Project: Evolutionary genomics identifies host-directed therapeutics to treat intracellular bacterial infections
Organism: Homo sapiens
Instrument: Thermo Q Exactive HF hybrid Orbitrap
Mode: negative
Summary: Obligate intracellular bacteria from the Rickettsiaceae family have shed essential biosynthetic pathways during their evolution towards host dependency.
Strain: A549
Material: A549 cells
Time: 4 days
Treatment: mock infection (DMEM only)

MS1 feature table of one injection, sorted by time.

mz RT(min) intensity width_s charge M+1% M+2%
350.496 9.47 2.0e5 8 - - -
1466.020 9.48 4.8e5 7 - - -
1512.974 9.48 3.5e5 11 1 92 -
695.676 9.48 2.8e5 5 - - -
806.627 9.48 2.3e5 11 1 52 -
301.797 9.48 5.6e5 3 - - -
1428.206 9.48 5.0e5 7 1 86 36
357.014 9.48 5.0e5 7 2 42 -
1465.943 9.48 3.3e5 7 - - -
763.578 9.48 2.7e5 10 - - -
691.673 9.48 2.2e5 5 - - -
961.769 9.48 1.7e5 6 - - -
358.151 9.49 9.9e5 207 - - -
356.999 9.49 7.5e5 7 2 43 -
357.250 9.49 6.6e5 7 - - -
1427.789 9.49 5.6e5 7 1 93 -
357.264 9.49 4.8e5 7 2 27 -
778.597 9.49 3.3e5 32 - - -
934.730 9.49 3.0e5 11 - - -
835.618 9.49 1.8e5 8 - - -
301.791 9.50 9.8e5 6 - - -
708.689 9.51 7.8e5 5 1 59 12
694.673 9.51 5.1e5 5 - - -
946.750 9.51 2.2e5 7 1 60 -
728.009 9.51 1.8e5 6 - - -
877.666 9.52 4.2e5 11 1 66 -
836.620 9.52 2.0e5 7 - - -
960.765 9.53 3.4e5 6 - - -
1466.945 9.53 3.3e5 6 1 47 -
397.226 9.53 1.8e5 33 - - -
1458.025 9.55 8.3e5 7 1 24 -
726.504 9.56 7.4e5 7 2 89 -
1534.961 9.56 2.1e5 14 - - -
363.504 9.56 1.9e5 8 2 49 -
1027.845 9.57 2.3e5 5 1 75 -
987.785 9.57 1.9e5 7 - - -
1491.964 9.59 1.8e5 7 1 99 57
1535.959 9.59 1.8e5 14 1 68 -
986.782 9.59 2.9e5 6 - - -
1538.990 9.59 2.3e5 7 1 85 40
972.766 9.59 2.1e5 6 - - -
1557.997 9.60 2.6e5 7 1 113 66
1389.980 9.61 2.7e5 9 1 89 45
1560.976 9.61 1.9e5 7 1 94 -
356.172 9.62 1.7e5 14 - - -
598.518 9.62 1.7e5 11 - - -
626.549 9.63 1.9e5 10 - - -
1415.998 9.64 1.6e6 8 1 81 38
894.654 9.64 2.7e5 8 - - -
1502.010 9.65 7.7e5 6 1 88 62
780.568 9.65 5.1e5 10 1 60 -
675.391 9.65 3.3e5 39 - - -
1437.978 9.65 2.5e5 8 1 103 -
739.512 9.65 1.7e5 7 2 97 -
777.663 9.67 8.4e5 6 1 54 16
301.795 9.67 3.5e5 3 - - -
720.504 9.67 2.7e5 4 2 70 -
768.638 9.67 2.5e5 8 1 60 22
395.266 9.67 2.0e5 16 - - -
676.394 9.67 1.8e5 12 - - -
822.615 9.67 1.3e6 12 1 57 30
1463.995 9.67 1.1e6 7 1 90 47
791.679 9.67 9.8e5 6 1 57 18
794.653 9.67 4.2e5 5 1 54 20
774.664 9.67 3.5e5 6 1 59 27
767.634 9.68 2.2e5 6 - - -
1545.998 9.68 2.1e5 6 1 78 54
561.304 9.68 2.1e5 12 1 43 -
919.603 9.68 1.7e5 7 1 70 48
895.658 9.69 1.8e5 9 - - -
508.350 9.70 6.0e5 41 1 33 -
1506.044 9.70 2.0e5 8 1 85 39
466.303 9.70 1.9e5 8 1 34 -
559.348 9.70 2.0e5 10 1 47 -
472.240 9.71 2.9e5 8 1 26 -
232.925 9.72 2.0e5 6 - - -
765.663 9.73 4.8e5 11 1 50 -
751.647 9.73 3.6e5 11 1 55 -
1468.030 9.73 6.0e5 6 1 94 43
1388.002 9.73 2.7e5 6 1 82 47
862.686 9.75 1.0e6 5 1 72 22
1490.001 9.75 1.9e5 7 1 89 -
708.689 9.76 4.2e5 5 1 58 -
1488.974 9.76 1.7e5 6 - - -
705.690 9.76 1.7e5 5 1 60 -
1507.975 9.77 2.0e5 5 1 103 59
722.705 9.78 6.4e5 5 1 53 16
878.505 9.78 2.2e5 5 - - -
864.489 9.78 2.0e5 4 1 45 -
701.494 9.78 2.5e5 6 2 102 -
1510.959 9.78 2.1e5 6 1 73 -
1377.980 9.78 1.8e5 4 1 71 -
881.479 9.79 4.3e5 5 1 52 15
1514.989 9.79 1.7e5 8 1 92 36
301.796 9.80 3.0e5 2 - - -
715.006 9.80 2.7e5 7 1 34 -
1533.994 9.80 2.0e5 8 1 98 97
714.504 9.82 3.6e5 6 1 37 -
728.013 9.83 7.7e5 7 2 54 -
1461.044 9.83 2.2e5 7 - - -
